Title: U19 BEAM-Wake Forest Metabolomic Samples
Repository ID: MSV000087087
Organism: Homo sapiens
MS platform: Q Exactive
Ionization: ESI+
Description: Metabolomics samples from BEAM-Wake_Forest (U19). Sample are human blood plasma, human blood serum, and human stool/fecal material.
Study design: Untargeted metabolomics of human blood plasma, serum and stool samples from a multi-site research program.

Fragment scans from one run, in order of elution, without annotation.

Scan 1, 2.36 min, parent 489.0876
small peaks (≤ 10 %)	50.9576 92.9521 92.9550 146.1934 229.0960 249.0685 335.3073 478.1176
mid-size peaks (10–30 %)	131.0471 204.0441 211.0040 256.0617
big peaks (> 30 %)	279.0920 301.0732

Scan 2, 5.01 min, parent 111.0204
small peaks (≤ 10 %)	72.9374 96.0093
mid-size peaks (10–30 %)	77.9990 97.0096 98.0073
big peaks (> 30 %)	87.0042 88.0043 89.0020

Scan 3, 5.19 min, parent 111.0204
small peaks (≤ 10 %)	96.0093 98.0073
mid-size peaks (10–30 %)	77.9989 89.0020 97.0096
big peaks (> 30 %)	87.0041 88.0043

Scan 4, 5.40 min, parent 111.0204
small peaks (≤ 10 %)	72.9373 96.0093 98.0073
mid-size peaks (10–30 %)	77.9989 97.0096
big peaks (> 30 %)	87.0041 88.0043 89.0020

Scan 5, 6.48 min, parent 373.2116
small peaks (≤ 10 %)	69.0702 89.0934 91.8900 97.0649 97.8684 158.9641 220.2396 236.9076 311.8148 319.8824 332.7456 347.8972 349.0862
big peaks (> 30 %)	90.9767 373.2116

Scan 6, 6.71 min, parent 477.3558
small peaks (≤ 10 %)	53.0391 57.0706 103.9054 128.1172 221.1153
mid-size peaks (10–30 %)	81.0700
big peaks (> 30 %)	477.3556

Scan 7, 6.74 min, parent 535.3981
small peaks (≤ 10 %)	161.0960 231.1744 299.0620
mid-size peaks (10–30 %)	340.2543 535.3983
big peaks (> 30 %)	339.2507

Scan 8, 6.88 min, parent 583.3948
small peaks (≤ 10 %)	131.0083 173.0186 188.0421 228.0688 241.0810 305.1698 361.2331 437.3364
mid-size peaks (10–30 %)	62.9821 116.9925 283.1282 284.1357 285.1437 287.1595
big peaks (> 30 %)	227.0655 565.3840 566.3875 583.3947

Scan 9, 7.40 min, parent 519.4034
mid-size peaks (10–30 %)	240.1652 303.2296
big peaks (> 30 %)	239.1619

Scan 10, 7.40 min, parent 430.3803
small peaks (≤ 10 %)	90.9767 136.0886
mid-size peaks (10–30 %)	166.0943 205.1227
big peaks (> 30 %)	164.0834 165.0913 430.3806

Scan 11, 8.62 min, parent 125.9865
small peaks (≤ 10 %)	56.9653 84.0446 85.9456 103.9561
mid-size peaks (10–30 %)	67.9353 102.9704
big peaks (> 30 %)	84.9599

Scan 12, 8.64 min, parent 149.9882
small peaks (≤ 10 %)	68.9825 144.9830 146.0301 146.9746
mid-size peaks (10–30 %)	77.9990 82.0140 86.9928 88.0044 105.0034 130.9668 140.9516
big peaks (> 30 %)	67.9352 87.0041 100.0244 110.0089 113.9639 126.9723 128.0196
